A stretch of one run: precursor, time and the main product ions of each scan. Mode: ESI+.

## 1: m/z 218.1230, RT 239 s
91.0511 (20), 91.0576 (64), 115.0516 (13), 117.0577 (15), 118.0668 (100), 119.0580 (20), 143.0830 (16), 173.1220 (11), 200.1495 (13), 203.0865 (14)

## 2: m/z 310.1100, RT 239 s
89.0596 (12), 112.1139 (12), 149.0239 (51), 184.0735 (32), 184.0819 (31), 206.0985 (19), 210.0551 (96), 228.0643 (100), 228.0749 (38), 253.1455 (24)

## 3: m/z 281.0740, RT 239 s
121.0360 (6), 149.0210 (100), 149.0284 (87), 165.0154 (7), 165.0234 (9), 193.0431 (16), 193.0549 (27), 200.0738 (18), 205.0522 (6), 207.1244 (7)

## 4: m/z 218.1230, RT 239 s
69.0785 (12), 77.0396 (9), 91.0539 (53), 118.0650 (100), 119.0665 (13), 132.0844 (9), 135.0919 (12), 137.0698 (8), 145.1024 (10), 172.0788 (7)

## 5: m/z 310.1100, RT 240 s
89.0648 (24), 149.0217 (18), 156.0825 (20), 184.0778 (38), 210.0551 (58), 210.0667 (13), 212.1052 (13), 228.0659 (100), 249.1580 (14), 253.1484 (17)

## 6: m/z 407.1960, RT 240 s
130.0645 (20), 207.0680 (14), 251.1492 (20), 261.1089 (16), 280.2064 (28), 286.2110 (22), 325.1328 (17), 336.2266 (100), 389.1772 (28), 390.1564 (43)

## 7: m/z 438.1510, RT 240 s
114.0917 (15), 149.0206 (54), 149.0302 (34), 207.0643 (100), 207.0797 (15), 229.0887 (16), 265.0859 (61), 291.0708 (13), 395.2171 (24), 420.1414 (17)

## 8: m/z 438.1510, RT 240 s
112.1154 (13), 114.0944 (20), 145.0223 (10), 149.0224 (31), 149.0297 (40), 165.0921 (10), 207.0658 (100), 291.0650 (10), 309.0733 (14), 420.1982 (17)

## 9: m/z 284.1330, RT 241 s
95.0215 (9), 112.1131 (7), 116.1094 (14), 143.0712 (15), 145.1060 (7), 181.0688 (12), 187.0817 (8), 202.0646 (6), 202.0879 (100), 203.0928 (22)

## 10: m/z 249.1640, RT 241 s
69.0457 (73), 117.0422 (5), 145.0161 (12), 149.0701 (6), 151.1251 (41), 167.0939 (7), 167.1175 (100), 168.1209 (7), 189.0443 (13), 233.0810 (9)

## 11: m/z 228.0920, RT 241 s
83.0872 (11), 83.0934 (23), 84.0449 (13), 112.1084 (15), 118.0770 (12), 128.0347 (100), 128.0404 (31), 146.0510 (13), 146.0606 (18), 167.0881 (11)

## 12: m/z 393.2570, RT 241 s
112.1155 (12), 126.1287 (100), 183.0794 (14), 193.1359 (17), 207.1466 (48), 207.1581 (34), 208.1558 (15), 251.1391 (50), 375.1926 (27), 375.2140 (19)

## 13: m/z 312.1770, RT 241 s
91.0614 (36), 112.1114 (32), 112.1200 (32), 185.0876 (23), 215.0886 (28), 229.0585 (21), 230.0825 (100), 230.1162 (35), 238.1320 (23), 269.1400 (20)

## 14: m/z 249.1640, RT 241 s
69.0452 (60), 99.0796 (6), 149.0699 (12), 151.1226 (65), 151.1294 (26), 152.1369 (6), 167.0843 (8), 167.1191 (100), 168.1227 (16), 189.0470 (8)

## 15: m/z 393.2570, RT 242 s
112.1114 (14), 126.1255 (67), 126.1315 (56), 183.0781 (18), 193.1345 (18), 207.1499 (100), 251.1382 (54), 275.2137 (28), 375.2000 (55), 393.2545 (9)

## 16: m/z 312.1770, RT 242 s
112.1100 (57), 114.1018 (17), 168.1007 (18), 212.0803 (37), 214.1084 (18), 230.0755 (56), 230.0892 (100), 230.1209 (32), 231.1071 (19), 295.2002 (22)

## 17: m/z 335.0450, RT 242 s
112.1169 (62), 120.0810 (100), 129.0545 (42), 133.0694 (51), 146.0214 (71), 232.1096 (68), 254.1482 (35), 277.0699 (90), 277.1171 (40), 294.1360 (39)

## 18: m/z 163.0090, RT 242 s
77.0400 (100), 78.0416 (13), 79.0573 (11), 92.0260 (77), 105.0385 (13), 108.0444 (9), 117.0673 (9), 133.0263 (16), 133.0333 (11), 135.0461 (19)

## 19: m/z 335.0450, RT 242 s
112.0853 (23), 129.0507 (19), 137.0711 (20), 137.0797 (24), 149.0278 (100), 157.0672 (26), 193.0542 (23), 232.1130 (33), 243.0967 (19), 277.0705 (50)

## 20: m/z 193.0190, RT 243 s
65.0408 (4), 93.0351 (13), 121.0297 (39), 122.0318 (2), 149.0246 (100), 150.0288 (8)

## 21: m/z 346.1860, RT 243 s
139.0741 (17), 190.0949 (21), 190.1089 (19), 207.1235 (100), 207.1322 (25), 233.1654 (51), 233.1727 (17), 275.2019 (18), 329.1880 (41), 329.2050 (82)

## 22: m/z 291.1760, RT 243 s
136.1106 (24), 153.0658 (25), 162.0939 (21), 164.1118 (21), 178.1256 (21), 191.1191 (100), 214.1604 (23), 232.1748 (30), 262.1788 (31), 273.2016 (50)

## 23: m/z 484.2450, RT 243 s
114.0925 (28), 199.0845 (20), 210.1502 (44), 228.1685 (22), 241.1546 (43), 337.2078 (31), 340.2595 (24), 341.2477 (100), 354.2372 (23), 467.3324 (60)

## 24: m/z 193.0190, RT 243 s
65.0353 (1), 65.0403 (2), 93.0353 (10), 103.0165 (2), 121.0292 (46), 122.0330 (1), 149.0235 (100), 150.0277 (5)

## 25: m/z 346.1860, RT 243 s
190.0987 (27), 207.1234 (32), 207.1341 (28), 233.1677 (75), 243.0751 (26), 275.1945 (41), 301.2108 (35), 329.1945 (100), 329.2086 (83), 330.2053 (62)

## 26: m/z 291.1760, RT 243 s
110.0463 (8), 112.1101 (8), 136.1156 (10), 148.1110 (9), 162.1007 (15), 163.1242 (15), 164.1140 (15), 191.1191 (100), 210.1498 (9), 262.1894 (15)

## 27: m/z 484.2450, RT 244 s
114.0904 (40), 196.1701 (26), 210.1475 (89), 210.1607 (26), 242.2079 (31), 336.2322 (32), 341.2447 (100), 341.2601 (37), 358.2767 (27), 467.3192 (53)

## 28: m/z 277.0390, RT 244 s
109.0779 (24), 112.1156 (41), 123.0918 (56), 194.1207 (32), 195.1180 (100), 195.1338 (29), 201.0470 (23), 205.1670 (63), 205.1780 (38), 260.0858 (24)

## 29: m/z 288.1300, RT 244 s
83.0860 (11), 85.0491 (8), 102.0420 (8), 112.1116 (100), 112.1197 (25), 113.1124 (11), 128.1447 (7), 142.0580 (6), 145.0258 (6), 177.0593 (8)

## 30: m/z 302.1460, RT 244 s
83.0888 (22), 99.0614 (18), 112.1119 (100), 117.0684 (12), 135.0583 (13), 160.0846 (16), 191.0892 (15), 220.0948 (15), 220.1469 (25), 241.1395 (15)

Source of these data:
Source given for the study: cover crops
Study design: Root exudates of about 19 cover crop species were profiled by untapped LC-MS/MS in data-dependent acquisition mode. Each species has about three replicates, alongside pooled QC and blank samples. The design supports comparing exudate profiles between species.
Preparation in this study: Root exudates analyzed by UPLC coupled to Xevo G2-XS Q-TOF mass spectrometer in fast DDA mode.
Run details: material: root exudate
Title: CoverCrop RootExudates LCMS/MS DDA
Repository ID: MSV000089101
